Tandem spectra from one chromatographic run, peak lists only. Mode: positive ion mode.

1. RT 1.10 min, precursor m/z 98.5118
m/z: 77.9987, 87.0039, 90.9475, 96.0090
Relative: 1250, 10000, 1259, 1030

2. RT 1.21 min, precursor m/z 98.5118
m/z: 77.9988, 87.0039, 90.9475, 96.0091
Relative: 829, 10000, 1312, 881

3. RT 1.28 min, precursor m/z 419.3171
m/z: 86.0962, 91.0540, 100.1118, 192.1742
Relative: 152, 1571, 1011, 10000

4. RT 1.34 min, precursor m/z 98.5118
m/z: 77.9986, 87.0039, 90.9475, 96.0091
Relative: 897, 10000, 1357, 654

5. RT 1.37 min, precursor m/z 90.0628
m/z: 79.0179, 87.0039, 88.0230, 90.0630
Relative: 10000, 1550, 4332, 847

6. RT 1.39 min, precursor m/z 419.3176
m/z: 86.0962, 91.0540, 100.1118, 192.1742
Relative: 178, 1665, 1008, 10000

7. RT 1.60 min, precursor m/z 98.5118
m/z: 77.9989, 87.0039, 90.9474, 96.0091
Relative: 563, 10000, 1351, 743

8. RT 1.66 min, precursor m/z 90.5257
m/z: 79.0179, 88.0231
Relative: 10000, 3857

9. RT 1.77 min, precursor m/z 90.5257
m/z: 76.0181, 79.0179, 88.0231
Relative: 236, 10000, 3743

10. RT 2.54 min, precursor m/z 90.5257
m/z: 76.5152, 79.0178, 88.0230
Relative: 2654, 10000, 5655

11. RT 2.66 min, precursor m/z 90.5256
m/z: 79.0179, 83.1048, 88.0230
Relative: 10000, 440, 5703

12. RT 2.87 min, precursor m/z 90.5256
m/z: 79.0179, 88.0229
Relative: 10000, 4921

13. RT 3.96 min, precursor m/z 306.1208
m/z: 113.0594, 114.0627, 115.0642, 115.0746
Relative: 10000, 4573, 3757, 551

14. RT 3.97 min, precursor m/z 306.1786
m/z: 113.0594, 114.0628, 115.0645, 115.0750
Relative: 10000, 2676, 1964, 4751

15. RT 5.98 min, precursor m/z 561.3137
m/z: 113.0594, 114.0627, 115.0639, 116.0668, 135.0799, 247.1320, 248.1355, 249.1380, 291.1579, 292.1612, 293.1644, 294.1682, 337.1902
Relative: 10000, 4929, 2052, 408, 156, 112, 175, 141, 116, 193, 148, 105, 101

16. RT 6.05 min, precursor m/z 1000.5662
m/z: 113.0594, 247.1322, 263.0457, 291.1581, 319.1085, 375.1713, 431.2336, 487.2961, 514.2775
Relative: 10000, 1788, 330, 695, 1042, 2949, 1359, 1696, 131

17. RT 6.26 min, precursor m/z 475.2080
m/z: 251.0462, 307.1084, 363.1714, 419.2337, 475.2082
Relative: 8608, 7148, 10000, 1501, 5117

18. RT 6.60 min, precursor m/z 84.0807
m/z: 84.0443, 84.0555, 84.0637, 84.0807
Relative: 9277, 3311, 2277, 10000

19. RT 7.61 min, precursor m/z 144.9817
m/z: 100.1117, 103.9553, 121.9659, 144.9816
Relative: 1005, 1384, 10000, 665

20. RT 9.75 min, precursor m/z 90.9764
m/z: 75.9355, 78.9988, 84.9456, 88.0041, 89.0018
Relative: 109, 108, 810, 10000, 2891

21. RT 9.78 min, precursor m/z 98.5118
m/z: 77.9988, 81.0446, 87.0039, 90.9475, 96.0092
Relative: 793, 133, 10000, 2061, 836

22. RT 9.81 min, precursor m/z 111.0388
m/z: 77.9987, 78.9988, 79.0179, 83.0603, 87.0040, 88.0040, 90.9475, 94.0284, 96.0092, 97.0093, 99.0132, 100.0102, 102.9561, 106.0146, 108.9582
Relative: 258, 203, 785, 133, 2961, 10000, 312, 256, 165, 4653, 420, 160, 150, 148, 102

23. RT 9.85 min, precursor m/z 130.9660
m/z: 77.9987, 87.0039, 88.0040, 89.9397, 90.9474, 96.0090, 97.0093, 99.0134, 107.9502, 110.0197, 113.9633, 114.9657, 115.9636, 125.9606, 130.9660
Relative: 1860, 10000, 1003, 100, 249, 388, 287, 395, 188, 180, 8574, 280, 309, 260, 108

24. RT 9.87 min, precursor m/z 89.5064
m/z: 77.9987, 87.0039
Relative: 1026, 10000

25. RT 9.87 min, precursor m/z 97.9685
m/z: 77.9987, 86.0063, 87.0039, 88.9522, 90.9475, 96.0090
Relative: 1024, 864, 10000, 159, 3171, 709

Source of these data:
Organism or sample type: Homo sapiens
MS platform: Q Exactive
Study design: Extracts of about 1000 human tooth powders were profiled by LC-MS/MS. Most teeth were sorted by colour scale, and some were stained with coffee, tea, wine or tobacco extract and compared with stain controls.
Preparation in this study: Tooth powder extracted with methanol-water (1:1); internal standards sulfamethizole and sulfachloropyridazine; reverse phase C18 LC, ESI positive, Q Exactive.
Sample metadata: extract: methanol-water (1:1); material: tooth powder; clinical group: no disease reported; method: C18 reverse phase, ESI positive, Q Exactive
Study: phase2 1000 teeth
Repository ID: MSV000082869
